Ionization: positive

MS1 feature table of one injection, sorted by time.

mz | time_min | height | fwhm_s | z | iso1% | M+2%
159.971 | 7.13 | 1.2e1 | 5 | - | - | -
709.379 | 7.15 | 2.0e1 | 3 | - | - | -
603.425 | 7.15 | 1.6e1 | 3 | - | - | -
115.970 | 7.15 | 1.6e1 | 5 | - | - | -
682.430 | 7.15 | 1.5e1 | 4 | - | - | -
145.941 | 7.15 | 1.2e1 | 3 | - | - | -
283.120 | 7.15 | 1.1e1 | 4 | - | - | -
374.295 | 7.15 | 4.5e1 | 5 | - | - | -
715.380 | 7.15 | 3.9e1 | 4 | - | - | -
346.266 | 7.15 | 3.8e1 | 5 | - | - | -
133.107 | 7.15 | 2.1e1 | 4 | - | - | -
110.022 | 7.15 | 2.0e1 | 3 | - | - | -
692.368 | 7.15 | 1.8e1 | 5 | - | - | -
708.388 | 7.15 | 1.7e1 | 4 | - | - | -
307.090 | 7.16 | 4.9e1 | 4 | - | - | -
159.118 | 7.16 | 3.6e1 | 5 | - | - | -
594.300 | 7.16 | 1.6e1 | 4 | - | - | -
167.143 | 7.16 | 1.2e1 | 5 | - | - | -
257.195 | 7.17 | 3.7e1 | 6 | - | - | -
177.135 | 7.17 | 3.3e1 | 5 | - | - | -
367.191 | 7.17 | 3.3e1 | 4 | - | - | -
387.160 | 7.17 | 2.2e1 | 5 | - | - | -
1091.515 | 7.17 | 1.9e1 | 4 | - | - | -
764.296 | 7.17 | 1.6e1 | 3 | - | - | -
681.435 | 7.18 | 3.9e1 | 2 | - | - | -
505.364 | 7.18 | 2.6e1 | 5 | - | - | -
135.117 | 7.18 | 2.2e1 | 7 | - | - | -
680.454 | 7.18 | 1.6e1 | 4 | - | - | -
196.144 | 7.19 | 2.3e1 | 3 | - | - | -
169.983 | 7.20 | 1.9e1 | 3 | - | - | -
557.175 | 7.20 | 2.2e1 | 2 | - | - | -
186.964 | 7.21 | 3.8e1 | 5 | - | - | -
497.145 | 7.22 | 3.2e1 | 6 | - | - | -
158.010 | 7.23 | 2.5e1 | 6 | - | - | -
315.237 | 7.23 | 1.3e1 | 3 | - | - | -
110.019 | 7.25 | 2.1e1 | 6 | - | - | -
111.986 | 7.26 | 2.6e1 | 30 | - | - | -
661.290 | 7.26 | 2.3e1 | 3 | - | - | -
145.932 | 7.26 | 1.4e1 | 7 | - | - | -
139.994 | 7.31 | 1.6e1 | 4 | - | - | -
130.013 | 7.31 | 1.1e1 | 5 | - | - | -
156.971 | 7.31 | 1.0e1 | 5 | - | - | -
141.963 | 7.33 | 4.1e1 | 16 | - | - | -
158.009 | 7.33 | 2.0e1 | 4 | - | - | -
169.980 | 7.35 | 1.4e1 | 4 | - | - | -
114.974 | 7.35 | 1.3e1 | 4 | - | - | -
143.965 | 7.35 | 1.2e1 | 2 | - | - | -
154.991 | 7.36 | 1.4e1 | 5 | - | - | -
110.020 | 7.38 | 2.3e1 | 23 | - | - | -
396.235 | 7.38 | 1.2e1 | 3 | - | - | -
158.008 | 7.42 | 2.7e1 | 11 | - | - | -
396.229 | 7.42 | 1.8e1 | 5 | - | - | -
139.996 | 7.42 | 1.4e1 | 5 | - | - | -
100.514 | 7.42 | 1.1e1 | 4 | - | - | -
331.085 | 7.42 | 1.0e1 | 3 | - | - | -
473.152 | 7.43 | 1.8e1 | 3 | - | - | -
111.522 | 7.43 | 1.4e1 | 4 | - | - | -
145.937 | 7.43 | 1.2e1 | 7 | - | - | -
169.984 | 7.45 | 1.6e1 | 8 | - | - | -
159.970 | 7.45 | 1.4e1 | 15 | - | - | -
117.942 | 7.46 | 9.1e0 | 3 | - | - | -
171.998 | 7.47 | 1.6e1 | 6 | - | - | -
141.966 | 7.48 | 3.9e1 | 7 | - | - | -
114.973 | 7.48 | 1.1e1 | 5 | - | - | -
112.963 | 7.49 | 1.6e1 | 5 | - | - | -
126.958 | 7.49 | 1.1e1 | 3 | - | - | -
154.992 | 7.50 | 1.9e1 | 3 | - | - | -
323.095 | 7.51 | 2.2e1 | 5 | - | - | -
238.075 | 7.51 | 1.9e1 | 3 | - | - | -
258.885 | 7.52 | 1.0e1 | 8 | - | - | -
147.121 | 7.53 | 3.3e1 | 6 | - | - | -
156.968 | 7.53 | 1.3e1 | 7 | - | - | -
165.134 | 7.54 | 4.1e1 | 5 | - | - | -
143.965 | 7.55 | 1.1e1 | 6 | - | - | -
171.994 | 7.55 | 1.0e1 | 6 | - | - | -
716.423 | 7.56 | 4.6e1 | 2 | - | - | -
612.304 | 7.56 | 4.2e1 | 5 | - | - | -
171.105 | 7.56 | 2.0e1 | 2 | - | - | -
169.977 | 7.56 | 1.7e1 | 8 | - | - | -
696.397 | 7.56 | 1.7e1 | 4 | - | - | -
615.313 | 7.56 | 1.4e1 | 4 | - | - | -
285.066 | 7.56 | 9.1e0 | 2 | - | - | -
159.120 | 7.57 | 4.1e1 | 8 | - | - | -
683.486 | 7.57 | 3.3e1 | 2 | - | - | -
135.120 | 7.57 | 3.0e1 | 10 | - | - | -
351.159 | 7.57 | 1.1e1 | 3 | - | - | -
278.224 | 7.58 | 4.9e1 | 7 | - | - | -
612.292 | 7.58 | 3.5e1 | 3 | - | - | -
507.374 | 7.58 | 3.3e1 | 3 | - | - | -
251.074 | 7.58 | 1.3e1 | 3 | - | - | -
177.131 | 7.59 | 4.4e1 | 6 | - | - | -
196.148 | 7.59 | 4.3e1 | 7 | - | - | -
151.116 | 7.59 | 1.3e1 | 6 | - | - | -
367.165 | 7.59 | 2.5e1 | 4 | - | - | -
259.209 | 7.59 | 2.1e1 | 4 | - | - | -
1097.572 | 7.59 | 2.0e1 | 5 | 1 | 76 | -
301.259 | 7.60 | 2.1e1 | 5 | - | - | -
607.459 | 7.60 | 1.2e1 | 5 | - | - | -
354.245 | 7.61 | 4.3e1 | 7 | - | - | -
712.404 | 7.61 | 2.7e1 | 6 | - | - | -
141.963 | 7.61 | 2.7e1 | 6 | - | - | -
150.136 | 7.61 | 1.1e1 | 7 | - | - | -
325.101 | 7.61 | 9.3e0 | 7 | - | - | -
186.961 | 7.62 | 4.1e1 | 6 | - | - | -
683.477 | 7.62 | 3.2e1 | 3 | 1 | 41 | -
167.144 | 7.62 | 1.6e1 | 4 | - | - | -
139.991 | 7.62 | 9.1e0 | 4 | - | - | -
308.094 | 7.63 | 2.7e1 | 4 | - | - | -
686.467 | 7.63 | 2.4e1 | 3 | - | - | -
313.244 | 7.63 | 1.6e1 | 5 | - | - | -
390.183 | 7.63 | 1.1e1 | 6 | - | - | -
720.411 | 7.64 | 2.6e1 | 3 | - | - | -
253.078 | 7.64 | 1.4e1 | 3 | - | - | -
133.103 | 7.64 | 3.4e1 | 13 | - | - | -
195.588 | 7.64 | 1.2e1 | 4 | - | - | -
159.967 | 7.65 | 1.0e1 | 6 | - | - | -
110.018 | 7.66 | 2.4e1 | 4 | - | - | -
154.995 | 7.66 | 1.5e1 | 5 | - | - | -
130.011 | 7.67 | 1.1e1 | 9 | - | - | -
119.089 | 7.68 | 2.3e1 | 3 | - | - | -
180.152 | 7.69 | 4.3e1 | 6 | - | - | -
269.184 | 7.69 | 1.0e1 | 4 | - | - | -
273.085 | 7.71 | 2.5e1 | 5 | - | - | -
237.150 | 7.71 | 1.5e1 | 4 | - | - | -
100.512 | 7.71 | 1.0e1 | 4 | - | - | -
486.257 | 7.71 | 9.1e0 | 3 | - | - | -
453.278 | 7.72 | 2.6e1 | 7 | - | - | -
137.136 | 7.72 | 2.4e1 | 7 | - | - | -
119.086 | 7.73 | 1.9e1 | 4 | - | - | -
115.967 | 7.73 | 1.8e1 | 7 | - | - | -
162.144 | 7.74 | 3.0e1 | 6 | - | - | -
280.094 | 7.75 | 1.4e1 | 6 | - | - | -
309.107 | 7.75 | 1.2e1 | 4 | - | - | -
143.966 | 7.76 | 1.5e1 | 3 | - | - | -
115.964 | 7.77 | 1.7e1 | 6 | - | - | -
111.522 | 7.77 | 1.1e1 | 15 | - | - | -
117.963 | 7.78 | 1.0e1 | 5 | - | - | -
139.989 | 7.81 | 1.8e1 | 7 | - | - | -
130.009 | 7.81 | 1.1e1 | 8 | - | - | -
154.995 | 7.83 | 1.8e1 | 3 | - | - | -
156.968 | 7.83 | 1.2e1 | 4 | - | - | -
112.018 | 7.84 | 4.6e1 | 52 | - | - | -
102.016 | 7.84 | 1.4e1 | 4 | - | - | -
113.015 | 7.85 | 9.5e0 | 5 | - | - | -
130.014 | 7.86 | 1.0e1 | 3 | - | - | -
112.964 | 7.88 | 1.8e1 | 5 | - | - | -
111.986 | 7.89 | 2.2e1 | 7 | - | - | -
184.992 | 7.89 | 1.4e1 | 4 | - | - | -
553.331 | 7.90 | 9.1e0 | 4 | - | - | -
531.297 | 7.91 | 3.1e1 | 2 | 1 | 35 | -
158.006 | 7.91 | 2.2e1 | 10 | - | - | -
172.000 | 7.91 | 1.7e1 | 7 | - | - | -
128.953 | 7.92 | 4.9e1 | 10 | - | - | -
169.983 | 7.92 | 2.0e1 | 7 | - | - | -
505.285 | 7.92 | 1.5e1 | 7 | - | - | -
102.013 | 7.92 | 1.2e1 | 3 | - | - | -
301.262 | 7.92 | 4.4e1 | 4 | 1 | 33 | -
568.324 | 7.93 | 2.6e1 | 4 | - | - | -
130.010 | 7.93 | 1.3e1 | 2 | - | - | -
159.970 | 7.94 | 1.4e1 | 13 | - | - | -
547.299 | 7.94 | 1.3e1 | 8 | - | - | -
139.995 | 7.97 | 1.5e1 | 6 | - | - | -
143.966 | 7.97 | 1.2e1 | 4 | - | - | -
638.247 | 7.98 | 4.7e1 | 10 | - | - | -
275.208 | 7.98 | 1.0e1 | 6 | - | - | -
112.519 | 7.98 | 9.1e0 | 7 | - | - | -
568.333 | 7.99 | 2.8e1 | 6 | - | - | -
607.320 | 7.99 | 1.4e1 | 5 | - | - | -
171.997 | 7.99 | 1.3e1 | 3 | - | - | -
547.299 | 7.99 | 1.3e1 | 8 | - | - | -
531.309 | 8.00 | 3.3e1 | 6 | - | - | -
283.249 | 8.00 | 2.4e1 | 5 | - | - | -
111.986 | 8.00 | 2.2e1 | 11 | - | - | -
301.259 | 8.01 | 4.7e1 | 7 | - | - | -
639.253 | 8.01 | 2.2e1 | 4 | - | - | -
111.519 | 8.01 | 1.4e1 | 7 | - | - | -
513.287 | 8.01 | 1.2e1 | 3 | - | - | -
159.970 | 8.03 | 1.4e1 | 13 | - | - | -
532.296 | 8.03 | 1.2e1 | 3 | 1 | 25 | -
110.021 | 8.03 | 2.9e1 | 23 | - | - | -
547.291 | 8.03 | 1.8e1 | 7 | - | - | -
112.961 | 8.03 | 1.4e1 | 5 | - | - | -
111.519 | 8.04 | 1.4e1 | 7 | - | - | -
130.014 | 8.08 | 2.2e1 | 6 | - | - | -
141.964 | 8.09 | 4.4e1 | 41 | - | - | -
182.980 | 8.09 | 2.0e1 | 5 | - | - | -
115.969 | 8.10 | 1.7e1 | 4 | - | - | -
156.967 | 8.10 | 1.7e1 | 5 | - | - | -
171.997 | 8.10 | 1.5e1 | 6 | - | - | -
154.997 | 8.11 | 1.4e1 | 7 | - | - | -
143.960 | 8.12 | 1.2e1 | 6 | - | - | -
102.011 | 8.14 | 1.2e1 | 4 | - | - | -
112.964 | 8.15 | 1.4e1 | 9 | - | - | -
111.523 | 8.17 | 1.3e1 | 8 | - | - | -
112.521 | 8.17 | 9.1e0 | 5 | - | - | -
169.983 | 8.18 | 2.1e1 | 6 | - | - | -
159.971 | 8.19 | 1.6e1 | 9 | - | - | -
100.507 | 8.20 | 1.9e1 | 5 | - | - | -
158.005 | 8.20 | 1.9e1 | 8 | - | - | -
172.001 | 8.20 | 1.5e1 | 5 | - | - | -
